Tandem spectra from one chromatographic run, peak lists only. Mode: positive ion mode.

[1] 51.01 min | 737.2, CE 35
> 370.0 999
> 369.1 993
> 371.1 411
> 351.9 154
> 207.0 143
> 351.0 117
> 208.1 110
> 353.2 77
> 209.1 34
> 291.2 32

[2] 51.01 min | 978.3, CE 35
> 967.6 999
> 966.0 578
> 598.4 374
> 640.5 340
> 781.1 318
> 803.1 262
> 384.3 208
> 667.8 185
> 513.3 184
> 611.3 95

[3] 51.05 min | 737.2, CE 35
> 369.0 999
> 207.1 127
> 351.1 124

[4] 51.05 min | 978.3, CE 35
> 654.2 999
> 929.3 847
> 442.1 839
> 886.2 834
> 978.2 715
> 737.2 610
> 368.9 579
> 807.1 576
> 960.1 478

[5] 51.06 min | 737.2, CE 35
> 369.1 999
> 370.1 986
> 371.0 378
> 207.0 159
> 352.2 117
> 351.2 117
> 208.1 97
> 209.0 54
> 353.2 39
> 576.0 25

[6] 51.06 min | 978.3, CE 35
> 799.4 999
> 816.7 986
> 875.4 819
> 792.6 645
> 754.6 637
> 755.5 594
> 574.9 445

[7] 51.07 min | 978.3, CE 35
> 868.2 999
> 962.0 843
> 817.0 757
> 770.0 725
> 736.8 570
> 952.6 515
> 848.2 479
> 868.9 338
> 939.0 280
> 739.0 246

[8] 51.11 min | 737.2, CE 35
> 369.0 999
> 370.0 889
> 371.0 509
> 207.0 133
> 351.0 119
> 352.1 113
> 208.0 106
> 353.2 69
> 209.1 46

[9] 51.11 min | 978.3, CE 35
> 961.5 999
> 797.5 990
> 733.4 850
> 905.3 813
> 817.5 683
> 812.9 562
> 737.2 548
> 420.5 527
> 960.6 354
> 858.1 290

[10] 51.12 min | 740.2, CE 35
> 370.1 999
> 371.0 961
> 369.0 802
> 372.1 302
> 207.1 261
> 352.2 247
> 208.0 216
> 353.0 154
> 351.1 97
> 209.0 83

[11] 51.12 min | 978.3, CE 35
> 756.2 999
> 868.1 865
> 962.3 449
> 638.5 277
> 453.0 267
> 695.7 238
> 737.2 229
> 656.3 217
> 369.2 180
> 942.9 122

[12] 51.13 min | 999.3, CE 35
> 775.2 999

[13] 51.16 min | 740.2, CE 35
> 370.1 999
> 369.1 943
> 371.0 648
> 372.0 350
> 208.0 147
> 207.0 133
> 352.3 114
> 351.5 106
> 209.0 80
> 353.1 62

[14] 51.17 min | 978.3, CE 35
> 928.7 999
> 868.2 877
> 756.4 540
> 922.1 533
> 736.9 396
> 775.4 347
> 735.7 332
> 868.9 311
> 900.4 301
> 818.2 278

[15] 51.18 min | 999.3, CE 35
> 775.1 999

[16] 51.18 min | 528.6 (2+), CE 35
> 510.3 999
> 528.9 957
> 249.2 704
> 367.2 658
> 738.0 534
> 505.7 440
> 500.3 410
> 332.1 377
> 293.4 373
> 485.4 349

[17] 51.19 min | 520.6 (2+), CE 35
> 357.3 999
> 503.2 726
> 502.2 463
> 375.5 282
> 648.0 250
> 447.2 212
> 497.4 155
> 492.5 141
> 462.3 126
> 414.7 103

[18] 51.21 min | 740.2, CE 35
> 370.1 999
> 371.0 966
> 369.0 851
> 372.1 392
> 353.0 116
> 352.1 112
> 207.0 105
> 351.2 100
> 208.0 93
> 209.0 79

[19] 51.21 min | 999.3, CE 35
> 775.2 999

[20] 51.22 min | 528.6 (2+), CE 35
> 510.4 999
> 366.3 984
> 519.7 969
> 454.2 794
> 494.2 788
> 400.1 780
> 463.9 720
> 511.4 641
> 249.1 588
> 291.7 579

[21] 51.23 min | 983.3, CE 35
> 759.2 999

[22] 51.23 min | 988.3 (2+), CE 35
> 1204.8 999
> 1324.8 935
> 969.4 744
> 883.9 689
> 1317.4 640
> 762.3 621
> 917.0 589
> 746.2 577
> 1102.1 553
> 624.9 535

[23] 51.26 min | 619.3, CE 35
> 575.2 999
> 601.2 755
> 452.3 309
> 460.3 26
> 496.1 23
> 557.0 22

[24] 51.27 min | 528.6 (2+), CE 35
> 510.6 999
> 511.2 700
> 509.9 626
> 496.6 523
> 399.3 497
> 249.1 462
> 767.8 396
> 337.3 288
> 293.1 227
> 425.1 203

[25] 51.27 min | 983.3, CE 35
> 759.2 999
> 535.2 20

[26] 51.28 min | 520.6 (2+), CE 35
> 502.4 999
> 503.2 372
> 477.0 219
> 444.4 197
> 497.4 165
> 449.4 159
> 239.7 131
> 392.2 121
> 504.3 112
> 482.2 111

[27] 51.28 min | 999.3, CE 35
> 776.1 999
> 775.2 623

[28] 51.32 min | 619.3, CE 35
> 575.2 999
> 601.2 787
> 452.3 261
> 496.1 34
> 460.2 26

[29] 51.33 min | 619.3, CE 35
> 576.1 999
> 602.2 901
> 453.3 175
> 452.3 67
> 497.1 25

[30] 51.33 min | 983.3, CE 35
> 759.3 999

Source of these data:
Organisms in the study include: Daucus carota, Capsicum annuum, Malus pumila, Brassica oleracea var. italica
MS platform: LTQ-FT (Thermo Fisher Scientific)
This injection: organism: Brassica rapa var. pekinensis; tissue: shoot; isolate: KDRI2022_SE62_KP005
Dataset: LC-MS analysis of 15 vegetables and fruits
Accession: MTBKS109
